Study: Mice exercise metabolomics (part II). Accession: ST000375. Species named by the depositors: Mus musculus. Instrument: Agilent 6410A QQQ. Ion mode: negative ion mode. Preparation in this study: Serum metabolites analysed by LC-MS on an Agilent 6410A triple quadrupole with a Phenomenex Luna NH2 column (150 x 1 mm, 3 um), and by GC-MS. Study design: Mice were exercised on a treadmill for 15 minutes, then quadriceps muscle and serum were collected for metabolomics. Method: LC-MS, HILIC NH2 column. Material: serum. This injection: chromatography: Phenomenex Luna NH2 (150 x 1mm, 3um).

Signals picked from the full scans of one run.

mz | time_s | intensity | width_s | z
191.023 | 1430 | 7.2e2 | 18 | -
176.051 | 1431 | 1.5e3 | 15 | -
211.937 | 1431 | 9.3e2 | 30 | -
476.844 | 1431 | 8.9e2 | 83 | -
350.864 | 1431 | 7.3e2 | 17 | -
143.111 | 1431 | 6.9e2 | 9 | -
176.047 | 1432 | 1.6e3 | 19 | -
283.269 | 1433 | 1.6e3 | 62 | -
209.073 | 1433 | 7.7e2 | 10 | -
855.971 | 1433 | 6.6e2 | 14 | -
174.959 | 1434 | 2.3e3 | 114 | -
289.915 | 1434 | 9.6e2 | 10 | -
116.964 | 1434 | 9.6e2 | 19 | -
208.076 | 1434 | 9.5e2 | 12 | -
255.825 | 1434 | 9.4e2 | 24 | -
194.916 | 1435 | 9.3e2 | 9 | -
174.063 | 1435 | 6.9e2 | 19 | -
311.911 | 1436 | 1.7e3 | 20 | -
160.847 | 1436 | 1.2e3 | 15 | -
339.035 | 1436 | 6.6e2 | 52 | -
313.912 | 1437 | 1.6e3 | 66 | -
248.976 | 1437 | 1.4e3 | 14 | -
59.018 | 1437 | 9.1e2 | 24 | -
285.104 | 1437 | 8.0e2 | 8 | -
221.844 | 1437 | 7.0e2 | 19 | -
214.915 | 1440 | 1.8e3 | 9 | -
299.825 | 1440 | 1.0e3 | 30 | -
197.810 | 1441 | 1.8e3 | 42 | -
414.879 | 1441 | 1.4e3 | 94 | -
160.843 | 1441 | 1.3e3 | 7 | -
260.923 | 1441 | 1.2e3 | 30 | -
285.098 | 1441 | 1.1e3 | 16 | -
257.823 | 1441 | 1.1e3 | 67 | -
208.073 | 1441 | 1.0e3 | 7 | -
177.048 | 1441 | 7.3e2 | 13 | -
272.884 | 1442 | 1.8e3 | 9 | -
289.909 | 1442 | 1.3e3 | 8 | -
261.056 | 1442 | 1.0e3 | 9 | -
315.905 | 1442 | 6.9e2 | 12 | -
268.902 | 1443 | 8.3e2 | 7 | -
294.894 | 1443 | 6.6e2 | 25 | -
365.893 | 1445 | 7.6e2 | 29 | -
219.850 | 1445 | 7.2e2 | 21 | -
176.051 | 1446 | 1.5e3 | 56 | -
318.894 | 1446 | 1.1e3 | 11 | -
211.939 | 1446 | 8.3e2 | 7 | -
141.023 | 1446 | 7.4e2 | 16 | -
287.917 | 1447 | 2.1e3 | 6 | -
332.923 | 1447 | 1.7e3 | 8 | -
195.816 | 1447 | 1.6e3 | 6 | -
806.990 | 1447 | 8.8e2 | 54 | -
370.875 | 1448 | 1.0e3 | 13 | -
174.064 | 1448 | 7.9e2 | 5 | -
177.044 | 1449 | 8.1e2 | 14 | -
440.876 | 1450 | 2.2e3 | 152 | -
331.923 | 1450 | 1.3e3 | 80 | -
535.811 | 1450 | 8.4e2 | 57 | -
156.952 | 1451 | 1.3e3 | 37 | -
115.082 | 1451 | 7.0e2 | 11 | -
518.852 | 1452 | 1.7e3 | 53 | 1
503.275 | 1453 | 8.5e2 | 10 | -
441.875 | 1453 | 8.0e2 | 31 | -
311.912 | 1454 | 2.0e3 | 48 | -
325.021 | 1454 | 8.6e2 | 19 | -
350.865 | 1454 | 7.3e2 | 15 | -
260.922 | 1456 | 1.7e3 | 51 | -
285.051 | 1456 | 6.8e2 | 11 | -
195.813 | 1457 | 1.6e3 | 11 | -
116.965 | 1457 | 1.0e3 | 49 | -
855.982 | 1457 | 7.2e2 | 40 | -
297.829 | 1458 | 1.4e3 | 12 | -
208.077 | 1458 | 1.1e3 | 11 | -
289.910 | 1458 | 9.9e2 | 13 | -
290.911 | 1458 | 9.3e2 | 16 | -
160.845 | 1459 | 1.5e3 | 31 | -
366.894 | 1459 | 1.2e3 | 18 | -
59.016 | 1459 | 7.5e2 | 28 | -
212.936 | 1459 | 7.2e2 | 11 | -
439.880 | 1460 | 9.5e2 | 28 | -
293.896 | 1460 | 8.9e2 | 30 | -
430.837 | 1460 | 7.4e2 | 23 | -
311.915 | 1461 | 1.8e3 | 19 | -
194.908 | 1461 | 1.2e3 | 33 | -
318.892 | 1461 | 1.2e3 | 15 | -
535.808 | 1462 | 8.1e2 | 35 | -
487.283 | 1462 | 7.4e2 | 15 | -
261.059 | 1463 | 1.2e3 | 11 | -
299.821 | 1463 | 9.8e2 | 20 | -
338.898 | 1464 | 1.7e3 | 26 | -
249.041 | 1464 | 1.5e3 | 51 | -
285.098 | 1464 | 1.0e3 | 11 | -
456.834 | 1465 | 1.1e3 | 132 | -
350.860 | 1465 | 7.0e2 | 29 | -
338.904 | 1466 | 1.6e3 | 9 | -
313.909 | 1467 | 1.5e3 | 10 | -
230.921 | 1467 | 9.2e2 | 30 | -
209.070 | 1467 | 7.9e2 | 22 | -
290.905 | 1467 | 7.7e2 | 11 | -
503.282 | 1469 | 8.4e2 | 23 | -
325.026 | 1469 | 7.8e2 | 12 | -
